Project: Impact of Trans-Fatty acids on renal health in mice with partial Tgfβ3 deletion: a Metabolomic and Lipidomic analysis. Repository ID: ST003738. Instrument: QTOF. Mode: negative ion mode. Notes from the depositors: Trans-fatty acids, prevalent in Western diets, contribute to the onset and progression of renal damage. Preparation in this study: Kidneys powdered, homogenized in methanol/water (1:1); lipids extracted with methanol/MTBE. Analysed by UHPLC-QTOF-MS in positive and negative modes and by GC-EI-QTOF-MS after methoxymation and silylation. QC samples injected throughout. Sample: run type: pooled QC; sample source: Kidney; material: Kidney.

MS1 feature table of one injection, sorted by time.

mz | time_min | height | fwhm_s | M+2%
676.967 | 33.02 | 2.0e3 | 84 | -
928.831 | 33.02 | 1.1e3 | 24 | -
592.963 | 33.04 | 3.5e3 | 70 | -
806.970 | 33.04 | 1.4e3 | 268 | -
670.837 | 33.04 | 1.1e3 | 37 | -
804.814 | 33.04 | 9.3e2 | 22 | -
792.951 | 33.06 | 2.0e3 | 227 | -
1036.991 | 33.06 | 1.7e3 | 109 | -
734.826 | 33.06 | 1.6e3 | 36 | -
317.952 | 33.06 | 9.6e2 | 35 | -
396.891 | 33.07 | 2.7e3 | 35 | -
328.903 | 33.07 | 2.0e3 | 35 | -
196.920 | 33.07 | 1.5e3 | 40 | -
666.839 | 33.09 | 1.9e3 | 38 | -
393.894 | 33.09 | 1.2e3 | 40 | -
602.849 | 33.09 | 1.0e3 | 34 | -
976.946 | 33.11 | 1.2e3 | 112 | -
148.918 | 33.11 | 1.1e3 | 34 | -
99.946 | 33.11 | 1.1e3 | 14 | -
203.941 | 33.12 | 1.5e3 | 90 | -
262.912 | 33.12 | 1.1e3 | 31 | -
103.950 | 33.12 | 9.5e2 | 8 | -
600.853 | 33.14 | 1.1e3 | 32 | -
589.900 | 33.14 | 9.1e2 | 29 | -
656.965 | 33.14 | 8.9e2 | 52 | -
598.853 | 33.16 | 1.8e3 | 38 | -
876.952 | 33.16 | 1.8e3 | 89 | -
466.873 | 33.16 | 1.1e3 | 36 | -
325.906 | 33.16 | 1.0e3 | 37 | -
1023.975 | 33.17 | 2.9e3 | 650 | -
668.840 | 33.17 | 1.1e3 | 34 | -
192.929 | 33.19 | 2.3e3 | 34 | -
1163.712 | 33.19 | 9.2e2 | 31 | -
736.826 | 33.19 | 9.1e2 | 31 | -
464.878 | 33.21 | 1.3e3 | 31 | -
430.928 | 33.21 | 9.0e2 | 34 | -
148.951 | 33.21 | 8.9e2 | 21 | -
826.956 | 33.22 | 2.1e3 | 95 | -
353.926 | 33.22 | 8.9e2 | 32 | -
780.821 | 33.22 | 8.9e2 | 33 | -
1026.943 | 33.24 | 9.4e2 | 41 | -
104.929 | 33.26 | 2.6e3 | 43 | -
926.948 | 33.26 | 1.7e3 | 43 | -
257.919 | 33.26 | 1.2e3 | 35 | -
202.940 | 33.27 | 2.4e3 | 89 | -
203.973 | 33.27 | 1.1e3 | 30 | -
173.910 | 33.31 | 1.0e3 | 41 | -
892.945 | 33.32 | 1.2e3 | 169 | -
260.916 | 33.32 | 1.1e3 | 36 | -
1164.714 | 33.36 | 1.1e3 | 31 | -
796.796 | 33.37 | 9.3e2 | 23 | -
141.890 | 33.37 | 9.3e2 | 16 | -
163.977 | 33.37 | 9.0e2 | 32 | -
326.903 | 33.39 | 3.6e3 | 38 | -
258.916 | 33.39 | 2.8e3 | 35 | -
728.809 | 33.39 | 1.0e3 | 25 | -
57.962 | 33.39 | 9.8e2 | 17 | -
204.941 | 33.41 | 3.3e3 | 87 | -
144.897 | 33.41 | 2.2e3 | 90 | -
476.831 | 33.41 | 1.1e3 | 31 | -
349.904 | 33.41 | 1.1e3 | 12 | -
472.835 | 33.41 | 1.0e3 | 12 | -
189.932 | 33.42 | 2.8e3 | 39 | -
143.898 | 33.42 | 2.8e3 | 41 | -
145.895 | 33.42 | 1.7e3 | 86 | -
336.861 | 33.42 | 1.6e3 | 10 | -
148.901 | 33.42 | 1.6e3 | 8 | -
144.943 | 33.42 | 1.4e3 | 31 | -
144.958 | 33.42 | 1.4e3 | 36 | -
660.822 | 33.42 | 1.3e3 | 30 | -
174.908 | 33.42 | 1.1e3 | 54 | -
335.863 | 33.42 | 1.0e3 | 5 | -
526.853 | 33.42 | 1.0e3 | 27 | -
712.837 | 33.42 | 9.9e2 | 30 | -
156.895 | 33.44 | 3.3e3 | 97 | -
146.899 | 33.44 | 2.6e3 | 111 | -
142.944 | 33.44 | 2.4e3 | 45 | -
456.861 | 33.44 | 2.3e3 | 11 | -
142.896 | 33.44 | 2.3e3 | 36 | -
324.883 | 33.44 | 1.9e3 | 12 | -
524.849 | 33.44 | 1.7e3 | 11 | -
654.806 | 33.44 | 1.7e3 | 7 | -
139.892 | 33.44 | 1.4e3 | 21 | -
176.909 | 33.44 | 1.4e3 | 85 | -
592.836 | 33.44 | 1.3e3 | 17 | -
170.911 | 33.44 | 1.1e3 | 26 | -
303.913 | 33.44 | 1.1e3 | 9 | -
492.902 | 33.44 | 1.1e3 | 10 | -
96.939 | 33.44 | 1.0e3 | 54 | -
458.861 | 33.44 | 1.0e3 | 6 | -
273.961 | 33.44 | 9.9e2 | 15 | -
440.888 | 33.46 | 3.6e3 | 9 | -
388.873 | 33.46 | 2.8e3 | 10 | -
272.960 | 33.46 | 2.5e3 | 9 | -
306.913 | 33.46 | 2.2e3 | 9 | -
140.900 | 33.46 | 1.9e3 | 34 | -
207.968 | 33.46 | 1.9e3 | 22 | -
356.924 | 33.46 | 1.8e3 | 8 | -
508.875 | 33.46 | 1.8e3 | 17 | -
424.912 | 33.46 | 1.7e3 | 7 | -
